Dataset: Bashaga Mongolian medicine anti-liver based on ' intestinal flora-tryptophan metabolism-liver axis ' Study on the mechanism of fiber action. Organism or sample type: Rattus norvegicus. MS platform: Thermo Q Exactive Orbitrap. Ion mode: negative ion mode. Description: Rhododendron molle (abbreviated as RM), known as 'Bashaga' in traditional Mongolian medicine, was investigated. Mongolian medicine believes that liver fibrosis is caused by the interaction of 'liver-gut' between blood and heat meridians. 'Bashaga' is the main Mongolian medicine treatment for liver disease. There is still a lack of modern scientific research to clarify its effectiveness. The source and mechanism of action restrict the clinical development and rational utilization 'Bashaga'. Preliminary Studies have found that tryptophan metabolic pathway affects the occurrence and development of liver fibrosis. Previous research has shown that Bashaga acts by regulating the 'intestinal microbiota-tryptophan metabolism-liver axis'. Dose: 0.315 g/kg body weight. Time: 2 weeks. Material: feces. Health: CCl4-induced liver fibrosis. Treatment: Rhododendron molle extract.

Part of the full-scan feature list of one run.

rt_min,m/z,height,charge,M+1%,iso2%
0.12,343.836,6.3e4,-,-,-
0.12,311.851,4.9e4,-,-,-
0.16,307.856,2.4e5,-,-,-
0.20,341.836,6.1e4,-,-,-
0.41,185.889,3.6e4,-,-,-
0.67,249.907,3.7e4,-,-,-
0.74,114.933,3.4e5,-,-,-
0.74,245.903,6.2e4,-,-,-
0.74,368.772,3.2e4,-,-,-
0.81,246.895,6.6e4,-,-,-
0.96,393.795,5.3e4,-,-,-
0.96,248.893,4.0e4,-,-,-
0.96,228.821,3.3e4,-,-,-
0.99,146.937,5.2e5,1,2,-
1.10,292.896,3.1e5,-,-,-
1.10,136.890,2.2e5,-,-,-
1.10,247.899,1.6e5,-,-,-
1.13,230.908,3.5e5,-,-,-
1.13,420.920,3.4e5,1,35,51
1.13,314.861,1.7e5,-,-,-
1.13,320.886,1.4e5,-,-,-
1.13,338.889,1.4e5,-,-,-
1.13,165.939,1.4e5,-,-,-
1.13,294.880,1.2e5,-,-,-
1.13,231.916,1.1e5,-,-,-
1.13,387.871,9.5e4,-,-,-
1.13,197.889,9.0e4,-,-,-
1.17,489.917,5.8e5,-,-,-
1.17,389.886,4.7e5,1,24,22
1.17,146.960,4.5e5,-,-,-
1.17,491.913,4.2e5,-,-,-
1.17,412.864,4.0e5,-,-,-
1.17,322.916,3.9e5,-,-,-
1.17,375.934,3.9e5,1,37,37
1.17,148.949,3.5e5,1,9,36
1.17,376.910,3.5e5,-,-,-
1.17,316.894,3.4e5,1,36,28
1.17,490.916,3.3e5,-,-,-
1.17,519.910,3.3e5,-,-,-
1.17,344.889,3.2e5,1,33,28
